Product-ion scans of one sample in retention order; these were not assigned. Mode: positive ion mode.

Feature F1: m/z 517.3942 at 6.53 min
MZ;Height
156.0693;0.58
210.1863;0.61
215.1115;0.71
216.0467;0.57
224.1785;0.69
256.1365;0.55
273.0864;0.70
273.1489;0.57
303.2092;0.71
311.0922;0.64
339.1936;0.68
353.7036;0.57
355.2175;0.81
358.3566;0.58
363.0135;0.64
366.7011;0.66
385.1858;1.00
412.2450;0.82
440.8673;0.58
450.9709;0.57
453.1606;0.69
464.2457;0.57
474.1700;0.56
474.3998;0.75
483.2699;0.65
496.2560;0.60
513.9734;0.57
515.3672;0.64

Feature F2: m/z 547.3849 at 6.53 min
MZ;Height
100.1096;0.71
121.0643;0.59
147.1232;0.71
163.0734;0.75
165.0925;0.63
173.0944;0.60
189.0379;0.80
197.1141;0.63
228.0782;0.71
235.1325;0.59
245.0842;0.63
250.1075;0.59
307.1171;0.70
332.1233;0.72
339.2523;0.68
377.2452;0.63
399.2320;0.67
411.0255;0.66
415.0259;0.66
418.2068;0.74
426.2470;0.66
502.2774;0.63
503.3205;0.82
523.9437;0.70
529.1180;0.78
529.3878;1.00
545.3732;0.64
545.8488;0.62

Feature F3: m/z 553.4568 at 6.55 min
MZ;Height
133.0826;0.15
141.0810;0.06
148.1121;0.07
161.1017;0.06
177.1091;0.08
217.0744;0.06
231.1511;0.06
268.1259;0.06
282.2339;0.15
287.1415;0.11
309.1875;0.12
315.2849;0.07
327.1974;0.06
365.2803;0.06
371.2273;0.09
372.2248;0.08
373.2469;0.06
395.7989;0.07
416.1126;0.07
423.1701;0.06
465.2419;0.09
487.3553;0.08
487.3811;0.09
493.2635;0.07
521.9949;0.07
525.9265;0.06
550.2792;0.11
551.3524;1.00

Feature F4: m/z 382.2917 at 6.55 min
MZ;Height
175.1400;0.35
192.1422;0.43
195.1210;0.43
203.0909;0.33
216.9952;0.40
219.0318;0.33
221.1340;0.38
227.0781;0.38
233.0675;0.50
234.9155;0.40
242.1111;0.33
244.1811;0.51
262.1821;0.42
270.0325;0.40
270.3188;0.43
288.8986;0.40
319.2842;0.54
325.2131;0.38
336.2050;0.36
341.2105;1.00
342.8448;0.38
343.1819;0.34
348.6976;0.34
353.2092;0.33
359.2221;0.60
361.1926;0.38
370.1388;0.50
373.2007;0.35

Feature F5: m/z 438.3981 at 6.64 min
MZ;Height
110.1011;0.10
133.0796;0.35
133.1007;0.20
139.0298;0.11
153.1388;0.25
176.8170;0.11
177.1107;0.14
212.1213;0.11
222.1450;0.10
224.2859;0.13
239.1458;0.38
255.1089;0.11
272.1402;0.12
299.1922;0.11
301.1612;0.10
321.9380;0.11
349.0888;0.10
392.3073;0.17
415.1866;0.12
421.3511;1.00
422.3523;0.54
423.3620;0.13
427.4399;0.11
428.8483;0.14
435.3914;0.47
436.3973;0.56
436.6861;0.11
438.3917;0.17

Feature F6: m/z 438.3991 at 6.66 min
MZ;Height
102.0546;0.10
123.1007;0.09
133.0837;0.21
135.0573;0.07
150.1272;0.07
200.0114;0.08
239.1491;0.19
261.1138;0.09
269.1609;0.07
270.3405;0.07
287.1764;0.12
302.0529;0.08
308.0877;0.07
310.1488;0.09
325.2317;0.07
341.7351;0.08
408.3065;0.07
410.2433;0.08
415.1868;0.07
421.3499;1.00
422.3547;0.34
423.3480;0.13
424.2812;0.10
427.7155;0.07
433.1856;0.08
435.3919;0.33
436.2594;0.10
436.3971;0.32

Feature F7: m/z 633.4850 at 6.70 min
MZ;Height
149.0901;0.65
171.1257;0.78
186.7856;0.68
228.1444;0.62
233.0690;0.67
233.2107;0.67
259.1716;0.65
269.1630;0.71
342.1656;0.72
369.1852;0.70
378.3443;0.72
379.2197;0.74
399.7333;0.81
495.5957;0.74
505.2840;0.80
534.8104;0.64
545.9280;0.65
555.2308;0.68
569.3134;0.72
592.3800;0.68
596.4318;0.77
602.3472;0.68
609.4166;0.67
611.3245;0.67
627.6168;0.74
630.3721;0.65
630.4105;1.00
631.3952;0.83

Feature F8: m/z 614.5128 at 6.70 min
MZ;Height
98.0650;0.70
221.0693;0.67
221.1463;0.75
222.1092;0.72
223.0654;0.78
280.1771;0.79
294.2074;0.70
310.2364;0.66
344.1049;0.78
382.9730;0.84
415.2653;0.66
430.2465;0.79
432.0772;0.70
440.8214;0.70
448.1731;0.79
448.7758;0.81
480.5582;0.75
494.2452;0.70
532.0477;0.75
549.8367;0.81
550.7377;0.70
572.2711;0.72
578.3195;0.67
580.3123;0.75
597.4612;0.67
605.9135;0.78
611.4166;1.00
612.4042;0.98

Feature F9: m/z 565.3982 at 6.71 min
MZ;Height
121.0970;0.53
135.1102;0.54
147.0434;0.49
148.0952;0.49
155.0612;0.76
158.9642;0.53
162.1037;0.62
189.1210;0.52
189.1566;0.49
199.0860;0.52
218.0815;0.52
239.1657;0.53
261.9406;0.60
282.2360;0.52
332.3369;0.52
394.3195;0.51
410.2628;0.52
425.2156;0.53
429.3216;0.73
448.2863;0.63
465.2524;0.72
493.5236;0.58
507.4420;0.51
519.3247;0.53
520.7498;0.70
547.2289;0.60
548.3389;0.60
562.3922;1.00

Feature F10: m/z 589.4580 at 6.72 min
MZ;Height
110.9777;0.55
141.1638;0.53
161.0740;0.55
173.1178;0.67
200.0251;0.55
233.1283;0.64
248.1595;0.54
261.2131;0.61
286.0539;0.54
293.9987;0.49
303.1846;0.49
309.2202;0.59
332.2390;0.63
334.0663;0.53
370.6599;0.57
385.1685;0.49
397.0037;0.49
456.2309;0.61
457.2560;0.54
465.2535;0.54
508.2359;0.59
526.3356;0.49
530.0106;0.59
533.2689;0.52
552.5882;0.64
585.8769;0.56
586.3781;1.00
587.3766;0.54

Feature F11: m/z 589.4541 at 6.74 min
MZ;Height
121.0859;0.36
191.0883;0.30
227.2098;0.32
259.1164;0.35
282.2422;0.28
286.2858;0.31
310.1058;0.35
326.1933;0.36
335.2236;0.29
362.1788;0.28
403.2177;0.36
425.1085;0.29
444.2409;0.32
462.1799;0.32
510.3328;0.31
515.2905;0.36
521.1647;0.40
522.3672;0.34
537.2604;0.39
561.2532;0.31
565.2919;0.31
569.3461;0.47
574.3854;0.43
581.3290;0.30
586.2615;0.32
586.3262;0.32
586.3712;0.57
587.4044;1.00

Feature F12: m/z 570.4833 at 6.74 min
MZ;Height
133.0814;0.79
145.0948;0.63
148.1192;0.59
175.0951;0.62
194.0075;0.59
227.1108;0.59
244.1249;0.68
247.1350;0.76
250.0628;0.61
271.2699;1.00
275.1486;0.59
288.9355;0.73
301.1464;0.62
316.2926;0.62
337.3113;0.65
338.7677;0.66
359.1685;0.77
438.1040;0.59
453.1024;0.65
478.2412;0.66
507.3530;0.63
536.3842;0.62
547.2946;0.72
549.1995;0.61
553.4387;0.68
567.3759;0.89
567.4490;0.92
568.8466;0.75

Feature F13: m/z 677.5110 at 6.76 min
MZ;Height
60.0677;0.43
125.0959;0.48
133.0820;0.39
135.1194;0.42
187.1145;0.39
205.0982;0.50
254.1713;0.46
307.1410;0.43
382.2848;0.46
421.6810;0.39
546.3967;0.49
551.7272;0.52
556.1164;0.42
565.4484;0.39
565.7516;0.47
567.1725;0.43
574.4240;0.39
577.8254;0.47
582.3121;0.42
614.8023;0.44
625.2841;0.43
646.3414;0.44
648.2910;0.45
660.4183;0.47
667.3412;0.42
674.3416;0.56
675.3543;0.67
675.4183;1.00

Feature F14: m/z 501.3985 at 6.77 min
MZ;Height
109.1007;0.47
134.0066;0.39
195.0014;0.43
210.1917;0.35
211.1537;0.39
217.1946;0.36
226.9480;0.43
366.1671;0.40
373.1968;0.38
379.1585;0.48
389.2609;0.37
397.1712;0.73
415.1832;0.76
416.1830;0.57
421.6851;0.39
429.3095;0.58
430.3157;0.40
442.2132;0.35
450.3093;0.35
456.3538;0.54
456.3963;0.42
459.2922;0.36
474.2212;0.40
483.3011;0.44
498.2744;0.59
498.3544;0.90
498.7099;0.44
499.3670;1.00

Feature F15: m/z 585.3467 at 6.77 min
MZ;Height
163.1137;0.38
183.1445;0.35
186.0922;0.33
213.1366;0.45
234.7904;0.35
243.2178;0.36
250.1543;0.44
257.9933;0.38
275.2709;0.33
282.1488;0.39
302.1490;0.35
309.1149;0.40
328.2349;0.34
337.2055;0.33
400.8714;0.33
411.2467;0.36
431.0055;0.50
451.2871;0.59
469.3060;0.41
509.3849;0.37
512.5386;0.37
515.1616;0.34
521.3686;1.00
522.3801;0.63
539.4266;0.33
543.2191;0.33
565.2334;0.34
565.3585;0.36

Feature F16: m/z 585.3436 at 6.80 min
MZ;Height
74.0234;0.27
105.0688;0.29
109.0986;0.23
167.1547;0.32
187.1202;0.23
190.9068;0.24
198.1874;0.27
209.0764;0.28
213.1309;0.26
234.1046;0.23
245.0401;0.25
260.1506;0.24
328.1158;0.26
381.2068;0.27
386.3839;0.29
407.2283;0.24
449.8379;0.32
465.3861;0.28
476.6687;0.28
491.2221;0.26
492.0429;0.25
496.8714;0.23
521.3683;1.00
522.3736;0.45
541.3391;0.23
550.2554;0.37
564.2988;0.26
578.8926;0.30

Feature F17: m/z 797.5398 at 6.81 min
MZ;Height
152.1088;0.57
179.1054;0.67
181.1247;0.50
192.0607;0.52
195.9393;0.48
233.0645;0.51
240.1579;0.57
259.2001;0.54
275.0697;0.72
306.2106;0.59
307.2354;0.48
337.0779;0.52
361.1687;0.50
382.2926;0.49
384.1224;0.50
408.2737;0.63
444.1492;0.55
475.2146;0.51
497.2357;0.52
543.4283;0.54
545.4298;0.51
554.2691;0.59
570.2800;0.52
597.9241;0.49
599.3071;0.49
781.9058;0.56
793.6088;0.56
795.5436;1.00

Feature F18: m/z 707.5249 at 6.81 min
MZ;Height
111.0395;0.34
128.0674;0.33
189.1237;0.32
210.0389;0.35
281.1036;0.30
282.0822;0.31
286.0808;0.32
289.1524;0.32
310.6883;0.47
317.2265;0.32
335.8694;0.30
349.2904;0.30
382.2680;1.00
383.2756;0.63
410.3192;0.32
413.1462;0.31
419.1582;0.31
421.1583;0.34
471.2450;0.31
490.7596;0.32
579.2620;0.31
587.2651;0.34
592.3889;0.34
602.2455;0.39
625.3018;0.37
660.4290;0.32
666.0621;0.34
700.8745;0.39

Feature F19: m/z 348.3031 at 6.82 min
MZ;Height
63.0629;0.88
118.0869;1.00
135.0848;0.75
176.1369;0.88
178.0574;0.72
186.1331;0.67
208.0907;0.72
214.9099;0.63
215.0325;0.65
219.0230;0.93
221.0158;0.68
241.1119;0.72
262.2950;0.63
267.1524;0.67
267.2207;0.61
270.3074;0.79
287.3143;0.93
293.2928;0.68
301.9901;0.65
306.2385;0.67
309.1940;0.91
310.1798;0.86
313.1665;0.70
321.2164;0.74
325.1665;0.77
331.2095;0.74
336.6687;0.67
346.1862;0.81

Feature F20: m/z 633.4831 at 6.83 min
MZ;Height
188.1070;0.73
198.0988;0.64
216.1460;0.63
223.2257;0.67
226.9493;0.61
232.0266;0.70
245.1152;0.61
262.2190;0.61
279.2281;0.69
292.1929;0.66
308.1502;0.64
321.3663;0.81
347.2907;0.63
382.1668;0.61
383.2531;0.64
430.9109;0.61
458.1716;0.76
496.7584;0.83
513.2108;0.60
556.1780;0.63
574.7920;0.67
579.3149;0.61
592.2825;0.61
609.0082;0.66
614.3753;0.90
618.3393;0.74
623.1714;0.64
631.3181;1.00

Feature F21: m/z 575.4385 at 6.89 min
MZ;Height
134.0941;0.76
156.9977;1.00
163.1289;0.68
167.9920;0.68
224.1959;0.78
242.0645;0.81
244.1281;0.86
250.2581;0.75
287.0880;0.78
305.1837;0.70
313.1742;0.84
348.2903;0.84
381.2797;0.78
417.8315;0.67
435.2112;0.71
475.1881;0.98
475.3703;0.86
478.8351;0.75
479.2664;0.70
484.1151;0.73
487.3172;0.73
492.3300;0.68
498.3321;0.78
507.3832;0.71
537.6390;0.79
556.4148;0.71
570.2575;0.75
573.1843;0.70

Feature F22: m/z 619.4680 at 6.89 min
MZ;Height
133.1003;0.78
155.1057;0.75
163.1162;0.82
197.0690;0.72
205.1352;0.78
241.1673;0.68
247.1163;1.00
248.9500;0.90
277.1762;0.70
298.3416;0.73
299.1535;0.75
299.1948;0.77
304.1242;1.00
305.1559;0.78
319.3460;0.70
396.3453;0.75
397.2770;0.80
444.3921;0.77
489.5605;0.80
513.3408;0.72
556.0646;0.72
577.0887;0.82
594.2790;0.80
602.3947;0.83
603.3672;0.80
616.8568;0.85
617.4366;0.78
617.7618;0.73

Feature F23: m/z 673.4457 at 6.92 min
MZ;Height
122.0868;0.21
148.0903;0.20
156.9480;0.23
246.1007;0.20
249.1324;0.28
287.1624;0.22
288.9257;0.21
307.2211;0.21
312.0966;0.20
314.1252;0.22
346.1528;0.21
348.2848;0.95
349.1759;1.00
350.1781;0.37
387.2689;0.23
389.1158;0.26
408.2173;0.23
419.2855;0.26
420.1663;0.29
428.2376;0.22
506.3262;0.21
553.2292;0.22
603.9545;0.27
605.4521;0.22
613.3826;0.36
614.3438;0.22
614.3920;0.39
642.3882;0.22

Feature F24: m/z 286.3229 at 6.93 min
MZ;Height
93.0668;0.20
107.0811;0.18
126.1399;0.18
134.0919;0.18
136.1254;0.18
137.1281;0.35
149.1287;0.18
153.1291;0.21
161.0209;0.19
161.9922;0.16
173.1518;0.17
193.0110;0.20
203.1419;0.20
215.1462;0.20
230.1506;0.17
231.2025;0.17
239.2395;0.16
245.2459;0.17
248.2096;0.21
261.1229;0.19
266.2410;0.19
268.2454;0.27
276.1368;0.19
282.9184;0.18
283.9370;0.25
284.1595;0.18
284.2955;0.37
284.3303;1.00

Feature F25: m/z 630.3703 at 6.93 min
MZ;Height
239.0518;0.40
255.1019;0.54
311.2322;0.46
330.2321;0.35
335.1208;0.36
340.1260;0.39
356.1479;0.35
362.8423;0.36
366.2510;0.42
368.7119;0.46
389.2139;0.35
394.2166;0.40
399.2831;0.37
405.1307;0.53
406.7428;0.39
413.2108;0.40
468.7200;0.41
470.2207;0.38
475.2925;0.36
479.1273;0.35
503.3031;0.43
543.2935;0.37
580.6613;0.45
607.1869;0.36
627.3215;0.40
628.1443;0.42
628.4551;0.45
628.4952;1.00

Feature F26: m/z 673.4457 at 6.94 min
MZ;Height
185.2028;0.47
197.9726;0.41
198.1239;0.39
207.1815;0.44
269.1045;0.44
329.2057;0.43
330.1381;0.38
334.8342;0.38
342.3676;0.43
346.1935;0.40
348.2819;0.40
349.1689;0.66
402.1557;0.40
418.3853;0.45
448.9774;0.39
485.2453;0.59
492.1713;0.41
498.2480;0.43
551.4096;0.39
570.2294;0.39
573.0703;0.49
595.0317;0.40
598.2500;0.58
613.3857;1.00
614.2549;0.41
670.4867;0.39
671.4044;0.49
671.4678;0.68

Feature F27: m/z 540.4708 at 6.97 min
MZ;Height
105.0683;0.68
133.1005;0.60
143.0858;0.65
156.0692;0.58
207.1816;0.60
212.1123;0.64
233.1011;0.60
268.9708;0.56
300.2013;0.69
330.9561;0.61
347.2017;0.68
349.1849;0.56
379.1186;0.57
407.2370;0.71
426.1687;0.57
430.2543;0.64
451.8163;0.88
466.5468;0.68
472.0787;0.75
475.8094;0.67
480.3658;0.64
492.7812;0.57
498.4961;0.58
507.5140;0.57
516.7247;0.57
517.2542;0.62
523.4266;1.00
529.7405;0.68

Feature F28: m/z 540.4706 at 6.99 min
MZ;Height
165.1590;0.60
168.0697;0.55
177.1094;0.66
207.1387;0.64
236.1345;0.69
245.1246;0.71
256.0950;0.74
269.0917;0.62
286.9604;0.59
290.1451;0.59
297.0955;0.62
301.2334;0.58
310.2361;0.66
324.2917;0.55
328.3868;0.62
332.8163;0.58
333.1868;0.70
413.0898;0.66
417.6614;0.60
452.1253;0.58
460.2190;0.86
481.3304;0.59
492.7681;0.58
502.4958;0.69
523.4185;0.85
524.4390;1.00
538.4755;0.56
538.8266;0.60

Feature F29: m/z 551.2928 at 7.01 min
MZ;Height
110.1092;0.34
149.1360;0.32
201.1554;0.32
201.8957;0.34
202.9859;0.34
263.1240;0.57
419.1429;0.33
421.2371;0.40
430.2581;0.37
446.2152;0.32
447.1617;0.31
451.2506;0.48
459.2684;0.39
464.2151;0.32
477.2341;0.48
488.3930;0.42
506.3062;0.34
523.2731;0.48
533.2601;1.00
534.2527;0.42
534.3651;0.32
535.0949;0.42
539.7273;0.36
548.3181;0.40
548.4042;0.52
548.8375;0.34
549.2780;0.36
549.3318;0.61

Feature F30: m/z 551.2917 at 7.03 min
MZ;Height
162.9386;0.43
183.1125;0.48
249.1420;0.45
369.2514;0.45
432.7682;0.43
452.1422;0.47
460.2169;0.57
461.2341;1.00
462.2779;0.50
464.2137;0.72
475.2540;0.49
479.2047;0.53
483.6956;0.48
487.3778;0.62
504.2304;0.75
505.2076;0.50
508.0972;0.50
522.2172;0.95
523.2663;0.78
524.2747;0.64
525.2728;0.48
533.2592;0.90
534.2570;0.94
536.2314;0.66
548.3214;0.51
549.2576;0.45
549.3436;0.55
549.4183;0.53

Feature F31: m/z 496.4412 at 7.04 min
MZ;Height
107.0833;0.47
157.0728;0.43
161.0413;0.42
179.1321;0.41
187.1188;1.00
201.1754;0.42
208.0966;0.51
220.0524;0.41
226.9512;0.49
282.2529;0.47
284.3231;0.43
296.8794;0.46
326.1617;0.44
340.7017;0.43
351.1143;0.44
387.3867;0.50
393.7430;0.41
411.3522;0.44
416.0238;0.44
441.2187;0.69
457.2010;0.44
465.4471;0.42
479.3923;0.67
493.2915;0.77
494.2682;0.42
494.3683;0.49
494.4440;0.62
494.5696;0.66

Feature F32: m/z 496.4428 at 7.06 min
MZ;Height
105.0744;0.39
111.0470;0.34
114.0877;0.40
123.1183;0.42
126.0909;0.34
127.1165;0.36
145.0592;0.34
146.0413;0.40
169.0051;0.35
192.0943;0.42
197.1420;0.38
209.1056;0.46
217.1568;0.34
230.9184;0.34
241.1615;0.34
257.1951;0.34
257.9425;0.41
264.0776;0.34
283.1799;0.38
287.1762;0.38
291.9890;0.33
292.7785;0.34
321.2009;0.43
361.2257;0.37
410.2671;0.50
435.6631;0.41
478.3484;0.34
479.3944;1.00

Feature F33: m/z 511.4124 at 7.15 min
MZ;Height
135.0063;0.34
153.0924;0.30
167.0753;0.36
175.1508;0.37
177.1145;0.39
187.1223;1.00
188.1241;0.47
190.1189;0.31
288.9193;0.31
327.1999;0.33
328.1995;0.31
362.7860;0.34
389.1635;0.39
399.2400;0.33
423.8589;0.39
426.8884;0.33
430.2629;0.33
437.9094;0.36
449.1300;0.32
451.3652;0.46
467.8852;0.37
492.3267;0.43
492.9672;0.31
509.3448;0.34
509.3753;0.84
509.4286;0.50
509.5970;0.47
509.7747;0.31

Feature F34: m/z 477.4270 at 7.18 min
MZ;Height
97.0546;0.31
97.1036;0.30
111.1079;0.30
132.9813;0.30
133.0965;0.26
142.0641;0.24
153.1362;1.00
154.1434;0.25
177.1071;0.50
196.9047;0.32
209.0540;0.35
238.1146;0.32
263.0987;0.28
277.1504;0.27
283.2572;0.27
287.2743;0.24
292.2750;0.24
307.2255;0.26
352.1746;0.30
358.7375;0.32
377.2342;0.32
377.2883;0.32
406.3824;0.27
407.3218;0.26
421.7515;0.26
434.7458;0.27
475.3669;0.60
475.7449;0.32

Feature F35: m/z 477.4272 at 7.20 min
MZ;Height
113.1288;0.22
133.0857;0.46
147.1183;0.21
153.1376;0.64
154.1389;0.24
177.1073;0.42
221.1382;0.25
239.2520;0.24
241.2510;0.30
283.1726;1.00
284.1775;0.23
285.2805;0.33
300.9431;0.26
313.2440;0.23
380.1966;0.22
381.7777;0.23
411.7558;0.21
417.3792;0.33
427.0606;0.23
432.6851;0.23
441.3309;0.22
468.4229;0.22
474.1479;0.22
474.2616;0.24
474.3296;0.26
474.4034;0.34
475.3886;0.36
475.7528;0.25

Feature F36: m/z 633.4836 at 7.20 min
MZ;Height
116.0604;0.57
161.0791;0.55
227.9518;0.51
235.1078;0.54
241.1274;0.52
246.2195;0.59
249.2487;0.60
262.1823;0.55
281.2839;0.54
283.9171;0.52
351.1849;0.61
405.4073;1.00
408.2778;0.51
423.4201;0.78
424.4241;0.76
434.8240;0.51
443.2856;0.56
443.4533;0.61
459.4420;0.99
504.2192;0.54
509.8885;0.53
511.3809;0.67
554.7941;0.51
580.4650;0.52
583.8409;0.68
586.1757;0.60
630.3543;0.52
631.3480;0.77

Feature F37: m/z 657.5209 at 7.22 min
MZ;Height
135.0593;0.77
135.0801;0.92
171.1124;0.82
177.1132;0.88
217.1331;0.82
241.1983;0.88
248.2817;0.87
256.0916;0.73
317.2158;0.82
336.9462;0.73
356.8018;0.90
356.9033;0.75
366.2434;0.87
399.1996;0.77
427.2579;0.85
442.3515;0.85
475.3329;0.73
481.4247;0.88
505.2563;0.83
519.1476;0.80
550.8069;1.00
555.7506;0.75
562.3388;0.80
571.7656;0.77
607.2458;0.98
638.3314;0.97
642.4615;0.87
642.8853;0.78

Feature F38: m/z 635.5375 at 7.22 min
MZ;Height
111.1140;0.10
119.0860;0.09
121.1035;0.09
125.1382;0.09
158.9591;0.09
213.0640;0.09
224.0709;0.09
226.9551;0.11
251.1564;0.10
279.2146;0.09
297.1878;0.09
317.1697;0.10
343.1561;0.10
387.3933;0.19
388.4016;0.12
396.8807;0.09
405.4092;0.15
423.4244;0.09
430.9230;0.09
434.3052;0.10
441.4258;0.09
459.4343;0.67
460.4431;0.26
538.9739;0.13
559.3270;0.09
602.6003;0.09
633.3779;0.12
633.4561;1.00

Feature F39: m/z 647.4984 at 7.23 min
MZ;Height
173.1832;0.66
178.0866;0.65
207.1242;0.69
211.1046;0.64
220.1319;0.56
236.1465;0.56
254.1301;0.70
273.1716;0.68
308.7407;0.56
321.2412;0.88
340.3524;0.62
358.2393;0.62
361.1761;0.68
372.1326;0.56
415.1753;0.60
441.1551;0.87
465.2721;0.60
483.3144;0.65
505.3055;0.62
532.2121;0.58
563.1179;0.61
577.3807;0.62
579.2905;0.64
584.0090;0.71
644.4532;1.00
644.8448;0.60
645.4408;0.60
645.5189;0.79

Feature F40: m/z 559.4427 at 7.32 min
MZ;Height
97.0641;0.52
121.0575;0.42
122.0967;0.46
149.0922;0.49
192.1381;0.49
197.1193;0.54
207.0496;0.46
252.1382;0.45
272.9773;0.43
307.2595;0.40
322.1870;0.49
331.1729;0.54
340.2935;0.43
361.2780;0.40
411.0004;0.46
418.2547;0.45
480.4087;0.43
484.2333;0.46
513.9047;0.42
517.2399;0.42
529.2863;0.53
536.8962;0.43
541.1288;0.41
544.4861;0.41
550.7738;0.42
556.2683;1.00
557.3988;0.48
557.4333;0.46

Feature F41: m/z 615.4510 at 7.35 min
MZ;Height
119.9998;0.52
134.0917;0.51
135.1008;0.63
165.1279;0.55
218.0693;0.55
231.1811;0.54
287.1350;0.55
292.1549;0.56
296.1042;0.66
310.2109;0.51
318.1448;0.55
326.1969;0.54
331.2187;0.94
332.1695;0.77
342.2309;0.55
345.2419;0.59
361.2265;0.61
429.7458;0.59
458.4349;0.59
483.3181;0.56
490.2871;0.61
491.1953;0.62
495.3239;0.54
521.3578;0.57
543.4413;0.54
545.4057;0.54
612.4944;1.00
613.4772;0.52

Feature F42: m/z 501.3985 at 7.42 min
MZ;Height
53.0495;0.34
105.0690;0.47
152.0743;0.32
226.9479;0.36
239.1378;0.38
257.1531;0.43
278.0749;0.35
292.1211;0.37
313.1873;0.33
323.1917;0.33
356.6850;0.36
374.2971;0.38
382.3025;0.33
385.7174;0.44
386.2235;0.49
396.2225;0.41
396.3255;0.40
429.3336;0.33
442.2237;0.36
443.3145;0.45
463.3790;0.37
466.2625;0.41
470.1945;0.40
482.4277;0.34
484.6890;0.36
485.3947;0.54
498.7721;0.42
499.3807;1.00

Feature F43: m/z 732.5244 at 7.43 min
MZ;Height
100.1102;0.35
127.1460;0.25
211.1442;0.28
226.0893;0.07
264.1774;0.07
275.0596;0.07
277.2259;0.06
282.2409;0.33
283.2466;0.21
308.1969;0.08
365.2779;0.52
366.2774;0.15
378.2312;0.07
379.2654;0.06
422.0734;0.08
472.1992;0.07
478.0516;0.07
478.3646;1.00
479.3675;0.64
480.3679;0.11
538.3833;0.51
539.3853;0.19
540.3963;0.07
556.7689;0.07
638.7658;0.07
684.3952;0.07
693.3854;0.07
730.5168;0.07

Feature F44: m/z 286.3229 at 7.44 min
MZ;Height
121.0990;0.60
148.1919;0.81
171.1122;0.53
174.0248;0.56
177.1633;0.56
205.0781;0.63
207.2099;0.57
212.9621;0.68
220.9356;0.58
222.1294;0.65
225.2162;0.65
226.2119;0.64
229.1159;0.56
233.9066;0.61
262.9462;0.49
267.1813;0.79
268.2984;1.00
284.2003;0.58
284.2902;0.53
284.3427;0.53

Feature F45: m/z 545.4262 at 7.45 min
MZ;Height
105.0681;0.40
125.0023;0.45
142.9356;0.38
159.1196;0.63
160.0750;0.46
181.0522;0.37
223.1361;0.39
226.2089;0.40
231.2144;0.43
233.1858;0.39
257.1817;0.46
275.1993;1.00
292.9039;0.38
293.2130;0.40
297.0537;0.43
321.1410;0.48
333.2333;0.44
366.3040;0.45
372.3550;0.49
486.2192;0.48
501.4246;0.38
529.3182;0.38
538.2620;0.43
542.4398;0.41
542.7921;0.49
543.2925;0.86
543.3861;0.43
543.7988;0.50

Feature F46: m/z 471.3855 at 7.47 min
MZ;Height
142.0829;0.60
147.9790;0.60
188.1015;0.78
218.1933;0.67
229.1494;0.61
299.1264;0.63
301.1780;0.64
313.1808;0.61
315.1068;0.66
335.2425;0.61
337.1986;0.61
339.1934;0.96
350.9538;0.67
355.2510;0.64
356.3337;0.69
382.3147;0.75
388.2019;0.60
405.2633;0.81
415.3541;0.64
423.2442;0.66
426.1975;0.61
436.4068;0.60
440.2195;0.66
447.7430;0.82
447.8525;0.60
468.2723;0.69
469.4037;0.67
469.4229;1.00

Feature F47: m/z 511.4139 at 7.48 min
MZ;Height
105.0693;0.27
129.0107;0.31
187.1204;1.00
205.8202;0.31
259.1329;0.32
282.3030;0.33
287.3144;0.27
288.9191;0.32
289.9180;0.27
303.1328;0.27
317.1735;0.34
333.1976;0.26
348.8354;0.30
356.0956;0.28
381.8518;0.26
398.7626;0.36
438.2215;0.35
442.2095;0.27
451.3810;0.27
453.3788;0.30
466.1987;0.39
474.2955;0.29
493.4111;0.47
504.8765;0.29
508.3976;0.27
509.3155;0.33
509.3870;0.82
509.5590;0.29

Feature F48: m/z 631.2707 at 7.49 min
MZ;Height
149.1290;0.20
153.0580;0.22
220.9243;0.24
387.7592;0.25
392.1454;0.20
435.3892;0.21
451.2119;0.21
459.4401;0.27
466.0402;0.20
496.7173;0.24
509.2555;1.00
510.2579;0.82
511.2696;0.20
523.2748;0.25
528.8573;0.20
537.2386;0.20
538.2606;0.24
544.4827;0.20
551.2637;0.22
552.2582;0.20
581.9532;0.20
609.7900;0.24
616.3839;0.28
619.7932;0.21
627.5245;0.37
628.4217;0.39
629.3843;0.31
629.4391;0.27

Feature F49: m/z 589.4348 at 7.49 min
MZ;Height
125.0939;0.62
131.9870;0.66
207.1675;0.56
254.0164;0.56
263.1438;0.54
271.1068;0.63
275.1989;0.56
279.1870;1.00
280.1205;0.56
282.3333;0.56
295.1538;0.81
300.2119;0.61
308.1890;0.76
332.9218;0.57
349.1667;0.57
362.7899;0.57
363.1615;0.70
364.7106;0.61
385.1690;0.76
424.4247;0.57
432.4787;0.63
474.3219;0.56
490.2313;0.61
522.2459;0.58
528.1943;0.62
587.4171;0.89
587.4769;0.65
587.8438;0.71

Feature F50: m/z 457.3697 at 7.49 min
MZ;Height
62.9445;0.70
104.0569;0.66
105.0707;0.70
167.1062;0.78
211.2064;0.64
228.1324;0.81
231.0396;0.78
231.1212;0.66
280.2970;0.67
280.6904;1.00
282.2531;0.73
297.2158;0.69
308.3008;0.77
314.1398;0.75
322.1592;0.81
345.2319;0.78
352.3425;0.67
379.2508;0.66
379.7199;0.66
386.2685;0.69
405.3518;0.67
409.1555;0.83
415.2693;0.64
432.7353;0.97
447.3182;0.78
455.2755;0.69
455.3286;0.72
455.3989;0.72

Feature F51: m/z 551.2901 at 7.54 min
MZ;Height
105.0743;0.38
109.1007;0.42
139.1046;0.64
149.1311;0.38
201.1328;0.40
246.1475;0.38
275.1977;1.00
276.2051;0.57
282.9150;0.39
305.1735;0.43
321.7122;0.39
366.2433;0.48
378.1849;0.46
435.2140;0.47
449.1967;0.44
452.2362;0.49
454.2432;0.39
461.2360;0.54
462.2272;0.39
463.2057;0.53
501.2646;0.43
509.2399;0.50
523.2728;0.61
524.2698;0.51
533.2460;0.54
544.7651;0.43
549.2517;0.63
549.4534;0.74

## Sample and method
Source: Cyanobacteria
Instrument: maXis
Study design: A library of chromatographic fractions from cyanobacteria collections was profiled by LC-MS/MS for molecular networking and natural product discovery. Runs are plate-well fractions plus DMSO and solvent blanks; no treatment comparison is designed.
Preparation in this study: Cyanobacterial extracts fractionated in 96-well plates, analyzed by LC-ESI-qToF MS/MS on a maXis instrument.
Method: LC-ESI-qToF MS/MS, maXis
Data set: Cyanobacteria
